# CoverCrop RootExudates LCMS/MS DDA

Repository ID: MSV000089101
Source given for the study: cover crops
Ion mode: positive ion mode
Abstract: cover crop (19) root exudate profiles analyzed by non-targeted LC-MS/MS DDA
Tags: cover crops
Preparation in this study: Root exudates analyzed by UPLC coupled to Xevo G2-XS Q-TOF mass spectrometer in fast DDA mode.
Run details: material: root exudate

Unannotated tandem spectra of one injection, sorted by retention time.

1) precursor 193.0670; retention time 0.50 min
mz = np.array([77.0369, 79.0528, 79.0585, 103.0550, 104.0522, 105.0702, 107.0487, 111.0577, 115.0538, 120.0793, 121.0931, 133.0648, 134.0646, 135.0424, 135.0517, 135.0651, 148.1141, 150.0938])
intensity = np.array([112, 84, 109, 385, 65, 999, 178, 69, 118, 64, 72, 356, 179, 264, 87, 64, 305, 217])

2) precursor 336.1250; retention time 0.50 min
mz = np.array([85.0374, 97.0402, 111.0566, 124.0388, 127.0517, 135.0814, 147.0811, 155.0441, 155.0538, 172.0782, 173.0544, 212.1061, 212.1156, 228.1030, 234.1172, 240.1044, 241.1047, 258.1129])
intensity = np.array([77, 353, 79, 139, 126, 194, 256, 154, 74, 71, 345, 334, 133, 167, 122, 999, 140, 63])

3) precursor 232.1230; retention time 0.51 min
mz = np.array([72.0432, 72.0509, 81.0701, 83.0867, 84.0524, 88.0359, 114.0557, 124.1134, 132.0660, 132.0727, 146.0704, 154.1260, 172.0741, 187.0412, 201.0423, 202.0238, 214.1427, 214.1547])
intensity = np.array([149, 190, 185, 405, 108, 138, 188, 136, 452, 320, 120, 221, 355, 110, 108, 119, 999, 202])

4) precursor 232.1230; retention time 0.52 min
mz = np.array([55.0550, 72.0434, 72.0484, 84.0465, 85.0318, 108.0880, 114.0545, 132.0652, 145.0760, 154.0849, 154.0927, 168.1043, 172.0792, 201.0515, 214.0923, 214.1438, 214.1514, 215.1537])
intensity = np.array([126, 134, 269, 141, 249, 94, 306, 517, 108, 153, 126, 98, 155, 126, 104, 999, 421, 172])

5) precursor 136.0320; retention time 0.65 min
mz = np.array([91.0500, 92.0231, 92.0280, 119.0358, 120.0365])
intensity = np.array([41, 170, 120, 999, 41])

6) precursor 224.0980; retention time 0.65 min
mz = np.array([77.0416, 79.0530, 79.0598, 91.0543, 92.0623, 93.0675, 93.0732, 110.9745, 115.0414, 115.0474, 119.0503, 121.0467, 121.0626, 121.0737, 127.0722, 136.0549, 137.1033, 148.1081])
intensity = np.array([692, 261, 139, 999, 116, 675, 812, 54, 52, 90, 129, 53, 62, 125, 68, 100, 57, 56])

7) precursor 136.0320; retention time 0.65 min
mz = np.array([67.0346, 92.0202, 92.0273, 92.0366, 94.0418, 119.0347, 119.0427, 120.0433])
intensity = np.array([118, 52, 101, 75, 223, 999, 564, 103])

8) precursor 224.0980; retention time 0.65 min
mz = np.array([77.0373, 77.0469, 79.0554, 91.0553, 92.0583, 93.0699, 94.0736, 104.0621, 119.0521, 121.0650, 165.0550, 206.0980])
intensity = np.array([137, 133, 255, 756, 52, 999, 65, 44, 90, 96, 55, 54])

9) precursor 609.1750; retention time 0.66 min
mz = np.array([197.0336, 208.9681, 267.0012, 323.0479, 328.7459, 406.0541, 419.1197, 445.1449, 463.1243, 472.0425, 479.9927, 573.8827, 609.1827])
intensity = np.array([117, 123, 111, 154, 136, 179, 117, 265, 185, 197, 148, 129, 999])

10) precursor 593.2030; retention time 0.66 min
mz = np.array([88.0494, 270.0693, 282.9235, 310.0085, 312.0643, 346.1168, 353.0973, 370.9880, 378.1169, 393.0446, 394.1075, 400.9540, 406.1683, 429.1502, 447.1581, 465.1758, 502.7549, 576.0872])
intensity = np.array([180, 225, 189, 369, 180, 459, 234, 180, 180, 306, 189, 333, 243, 216, 999, 306, 234, 189])

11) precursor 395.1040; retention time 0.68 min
mz = np.array([118.0843, 130.0488, 130.0561, 131.0563, 180.0840, 187.0327, 189.0930, 205.0932, 217.0844, 225.1280, 235.0942, 246.0477, 255.0920, 262.1223, 263.0781, 278.0728, 279.1089, 280.1668])
intensity = np.array([70, 999, 526, 86, 70, 92, 57, 53, 107, 53, 94, 61, 52, 49, 65, 92, 51, 53])

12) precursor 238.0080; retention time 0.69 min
mz = np.array([83.0316, 88.0409, 104.9976, 105.0108, 106.0049, 108.0420, 111.0312, 112.0302, 123.0704, 142.0214, 149.0680, 149.0794, 165.1124, 166.0976, 174.0714, 177.1127, 179.0323, 192.0648])
intensity = np.array([96, 298, 298, 144, 165, 175, 999, 103, 116, 130, 137, 106, 123, 219, 226, 120, 185, 131])
